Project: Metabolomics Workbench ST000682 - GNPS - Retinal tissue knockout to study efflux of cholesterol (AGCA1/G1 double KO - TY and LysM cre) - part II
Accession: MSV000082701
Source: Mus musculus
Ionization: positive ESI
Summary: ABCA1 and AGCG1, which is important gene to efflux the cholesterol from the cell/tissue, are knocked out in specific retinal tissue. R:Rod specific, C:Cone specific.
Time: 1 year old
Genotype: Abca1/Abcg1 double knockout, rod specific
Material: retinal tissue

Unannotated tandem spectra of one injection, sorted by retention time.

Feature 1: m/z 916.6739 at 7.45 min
184.0736,17 309.2796,9 631.5707,37 713.5443,2 772.6230,100.

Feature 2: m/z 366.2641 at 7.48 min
88.1133,100 149.0238,11 150.0270,14 151.0288,17 207.0895,2 366.2687,7.

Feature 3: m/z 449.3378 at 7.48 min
59.0628,100 149.0249,6 150.0266,11 151.0308,13 207.0923,3 281.1937,2 366.2373,2 366.2631,13 449.3363,22.

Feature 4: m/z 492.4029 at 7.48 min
60.0848,5 102.1277,48 149.0205,7 149.0361,6 150.0241,14 151.0281,19 151.0459,3 205.0831,3 207.0836,6 279.1000,3 363.1689,16 366.2658,48 366.3019,5 449.3378,83 461.3015,6 475.3022,7 478.3922,100 478.4399,11 478.5097,7 492.4088,9.

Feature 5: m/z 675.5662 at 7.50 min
59.0628,14 639.4998,100 675.5704,43.

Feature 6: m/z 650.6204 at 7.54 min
59.0625,26 262.2500,5 269.2250,6 287.2376,13 313.2754,21 361.2735,4 556.5463,2 574.5574,31 592.5657,8 599.5071,7 614.5514,96 617.5140,100 650.6208,84.

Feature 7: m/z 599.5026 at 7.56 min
149.0230,5 205.0839,4 262.2527,14 279.1571,8 550.6274,100 574.5502,25 599.5015,10.

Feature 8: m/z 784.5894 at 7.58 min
294.3156,6 307.3005,5 389.3058,100 392.2933,31 466.3315,2 512.3162,2 639.5702,19 643.5935,4 762.5861,3 780.5941,52 784.5914,29.

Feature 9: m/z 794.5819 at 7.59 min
132.1145,3 132.1381,36 184.0730,5 294.3153,3 307.2968,3 389.3049,85 391.3120,4 392.2934,28 466.3287,3 601.5235,5 639.5748,23 641.5841,2 642.5947,3 643.5938,15 653.5430,14 725.5082,7 762.6001,3 780.5890,67 784.5886,96 794.5797,100.

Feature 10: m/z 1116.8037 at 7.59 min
184.0732,22 786.5897,2 788.6207,22 795.6758,2 813.6855,88 844.6819,34 1116.8042,100.

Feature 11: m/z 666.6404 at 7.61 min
165.0920,2 311.2971,20 327.0788,2 384.1418,4 385.1471,2 429.2240,3 429.2432,4 429.3732,23 440.2099,10 441.2133,11 495.2709,7 496.2695,32 497.2722,43 498.2755,4 551.3342,3 552.3339,23 553.3371,51 554.3424,6 608.4011,18 609.3995,72 610.4080,14 648.5432,2 663.3640,3 663.3871,3 664.5141,2 666.6425,100.

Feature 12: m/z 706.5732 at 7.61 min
311.2946,2 496.2710,2 497.2725,3 553.3375,3 565.5560,73 609.4000,5 665.4761,32 666.5056,20 666.6395,11 685.4387,100 706.5728,70.

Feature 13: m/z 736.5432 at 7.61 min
74.0980,3 184.0726,6 313.2708,2 314.2820,3 553.3273,2 565.5565,100 609.4129,4 665.4946,20 666.4787,3 666.5191,9 666.6450,9 685.4354,75 706.5775,79.

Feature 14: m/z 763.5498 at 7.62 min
101.1083,3 184.0731,81 185.0756,13 553.3348,3 565.5561,100 609.3905,3 665.4918,23 666.4658,3 666.5200,8 666.6454,8 685.4370,82 706.5754,88 736.5605,99.

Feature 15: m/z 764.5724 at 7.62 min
101.1082,4 102.1280,34 184.0726,100 185.0750,18 186.0787,3 553.3452,2 565.5571,67 579.5343,22 607.3828,3 607.4084,3 608.3910,2 623.5040,21 623.5486,3 649.4961,2 663.4558,22 665.4623,9 665.5071,9 666.4535,3 666.4871,4 666.5182,6 666.6461,5 685.4418,53 706.5737,74 736.5621,73.

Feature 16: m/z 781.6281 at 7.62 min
184.0742,5 307.3003,3 308.3037,3 389.3057,87 390.3097,100 392.2932,50 393.2965,41 512.3154,7 513.3142,9 565.5565,7 579.5374,6 623.5061,7 639.5732,3 640.5759,56 663.4576,5 685.4344,6 706.5755,8 736.5610,9 763.6061,59 764.5865,72 779.0991,4.

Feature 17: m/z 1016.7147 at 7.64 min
184.0736,26 651.5375,28 759.5432,2 790.6340,80 792.5552,15 802.5801,14 848.6199,22 848.6872,11 866.6673,91 1016.7183,100.

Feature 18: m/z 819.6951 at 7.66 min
184.0730,24 185.0755,4 186.0775,3 607.5687,3 627.5351,3 629.5499,8 753.5395,16 761.5887,8 809.6516,4 812.6166,100.

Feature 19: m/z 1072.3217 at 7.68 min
184.0723,3 652.6009,12 776.5909,26 835.5757,7 835.6645,100 1072.3104,5.

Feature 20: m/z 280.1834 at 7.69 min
121.0285,5 122.0323,4 149.0232,100 150.0266,98 205.0854,5 206.0893,15.

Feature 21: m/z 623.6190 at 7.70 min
59.0634,15 149.0235,8 151.0936,9 250.2499,11 252.2709,14 264.2706,75 280.1654,7 281.3012,8 282.2789,17 292.3060,8 299.3002,8 301.1416,60 302.1449,59 309.3311,9 310.3142,24 313.1344,6 515.4202,10 532.5099,8 532.5333,36 544.5444,6 545.5270,6 562.5592,100 565.5659,62 565.6028,8 580.3022,16 580.5524,60 580.5991,10 623.6129,43.

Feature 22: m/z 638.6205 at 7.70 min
59.0629,4 257.2454,2 271.2429,7 289.2544,19 313.2746,85 314.2777,5 315.2821,4 345.2801,2 363.2908,80 364.2942,5 365.2977,4 532.5254,2 562.5511,5 565.5716,4 580.5355,4 601.5191,74 603.5245,11 619.5266,57 621.3144,5 621.5394,8 636.5576,100.

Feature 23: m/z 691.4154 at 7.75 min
185.1313,2 201.1631,7 267.2142,10 279.1164,3 285.2233,15 301.1392,31 313.2766,4 335.1790,3 341.3061,91 359.2577,18 391.2955,3 413.2686,85 600.4396,2 600.5200,3 600.5626,2 605.3171,51 605.4079,2 605.4851,7 605.5480,2 625.5241,29 643.5323,32 660.5552,100 691.4197,17.

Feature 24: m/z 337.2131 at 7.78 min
59.0627,100 149.0231,58 150.0265,26 151.0284,35 207.0923,6 219.0544,2 281.1676,5 337.2127,8.

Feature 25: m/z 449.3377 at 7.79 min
59.0628,100 149.0226,6 150.0264,4 151.0231,2 205.0837,2 207.0890,3 279.0912,4 337.2094,4 337.2283,3 366.2672,18 380.2859,6 449.3389,19.

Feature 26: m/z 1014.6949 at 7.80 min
184.0738,5 387.2876,3 392.2930,8 415.3194,18 607.5657,18 665.5916,8 748.5969,17 806.6136,100 1014.6960,36.

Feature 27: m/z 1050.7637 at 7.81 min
857.6450,29 981.6420,32 992.6974,3 1040.7134,100.

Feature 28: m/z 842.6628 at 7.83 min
184.0724,19 551.5048,3 591.4968,7 633.5826,100 756.5789,5 774.6035,69 842.6664,89.

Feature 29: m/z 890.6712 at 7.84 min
184.0731,19 591.4982,2 633.5798,38 657.5848,2 774.6038,27 842.6656,100 890.6640,48.

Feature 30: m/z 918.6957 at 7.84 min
184.0728,21 591.4899,1 633.5841,13 774.6041,11 842.6651,47 890.6662,52 918.6978,100.

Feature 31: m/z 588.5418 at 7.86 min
239.2357,3 313.2747,8 314.2785,17 315.2803,12 551.5051,100 551.6346,16 553.5098,33 571.5233,2 588.5471,15.

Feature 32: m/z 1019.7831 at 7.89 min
124.9994,4 184.0725,100 185.0752,25 833.7162,9 1016.4797,32.

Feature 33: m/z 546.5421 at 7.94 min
60.0671,4 89.0592,8 89.0644,2 121.0580,3 133.0849,10 151.0962,100 347.3148,5 529.3591,9 546.5434,32.

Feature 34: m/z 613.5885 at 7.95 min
265.2532,2 313.2750,63 314.2787,30 339.2905,63 340.2942,33 576.5725,4 577.5226,91 578.5246,100 595.5353,6 596.5320,10.

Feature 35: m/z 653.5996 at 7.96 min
59.0626,18 576.5692,4 578.5338,3 616.5659,22 617.5145,100 617.5739,17 649.5241,21 653.5934,6.

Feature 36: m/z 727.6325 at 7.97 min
59.0628,51 429.2422,4 440.2101,6 495.2571,6 495.2915,4 496.2746,12 552.3303,15 576.5819,8 608.4039,19 616.5549,9 616.5798,12 617.5171,100 649.5150,24 652.4365,6 652.5516,4 652.5798,5 652.6381,72 653.5433,7 653.5952,7 653.6404,43 664.4601,64 681.4880,13 681.6179,4 681.6955,16 707.5058,98 707.6212,4 707.6442,4 707.6999,4.

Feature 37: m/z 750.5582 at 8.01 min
88.1133,5 667.5341,2 668.5332,32 669.5345,48 703.6017,100 750.5578,67.

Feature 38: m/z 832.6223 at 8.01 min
184.0727,2 385.2747,15 392.2924,8 635.5382,5 667.5278,3 668.5325,47 669.5336,25 703.5990,56 750.5543,84 776.5555,34 789.5749,2 832.6225,100.

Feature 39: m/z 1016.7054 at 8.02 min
385.2750,6 392.2939,3 635.5414,3 667.5279,1 668.5317,8 669.5330,4 703.5978,10 750.5581,15 776.5614,14 789.5805,1 832.6202,56 833.6413,5 957.6392,8 1016.7114,100.

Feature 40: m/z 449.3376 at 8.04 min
59.0625,30 121.0288,2 149.0231,100 167.0336,8 279.1571,6 301.1407,5 391.2834,19 449.3384,10.

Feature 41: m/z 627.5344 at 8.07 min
203.1770,1 250.2560,2 262.2521,24 269.2306,1 280.2646,3 287.2386,1 341.3082,9 584.5830,3 602.5876,41 627.5367,100.

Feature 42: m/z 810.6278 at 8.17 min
184.0731,28 413.2681,14 619.6013,15 622.6169,10 640.6261,21 669.6237,7 760.5923,100.

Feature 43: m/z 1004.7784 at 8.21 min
184.0728,5 785.6432,11 909.6367,13 946.7306,83 968.7142,100 1004.7845,23.

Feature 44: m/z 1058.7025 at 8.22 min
184.0730,8 1046.7638,100 1047.7684,22 1048.7693,13 1058.7091,10.

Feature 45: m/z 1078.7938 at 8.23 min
184.0735,5 1020.7467,100 1046.7650,16 1047.7679,14 1048.7688,8 1058.6996,6 1068.7467,8 1069.7506,15 1070.7518,9 1078.8014,30.

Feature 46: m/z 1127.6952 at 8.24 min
184.0733,2 1020.7479,100 1046.7611,3 1047.7643,3 1068.7502,2 1069.7489,5 1078.7924,23.

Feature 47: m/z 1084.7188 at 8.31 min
860.6613,1 901.6481,1 918.6927,1 984.6597,3 1018.7268,15 1025.6442,13 1043.7324,27 1068.7482,1 1081.2480,1 1084.7175,100.

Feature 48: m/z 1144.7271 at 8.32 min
1018.7311,3 1025.6377,17 1043.7343,5 1046.7548,2 1084.7191,96 1144.7291,100.

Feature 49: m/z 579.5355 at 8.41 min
301.1408,100 579.5323,60.

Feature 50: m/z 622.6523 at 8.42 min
252.2672,4 264.2681,40 282.2790,6 292.3000,2 301.1410,2 574.5944,2 579.5324,4 586.5914,10 604.6034,100 619.5297,13.

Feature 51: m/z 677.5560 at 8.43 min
339.2903,38 341.3065,38 579.5359,5 604.6025,9 605.5532,100 623.5642,6 640.5900,37 677.5480,37.
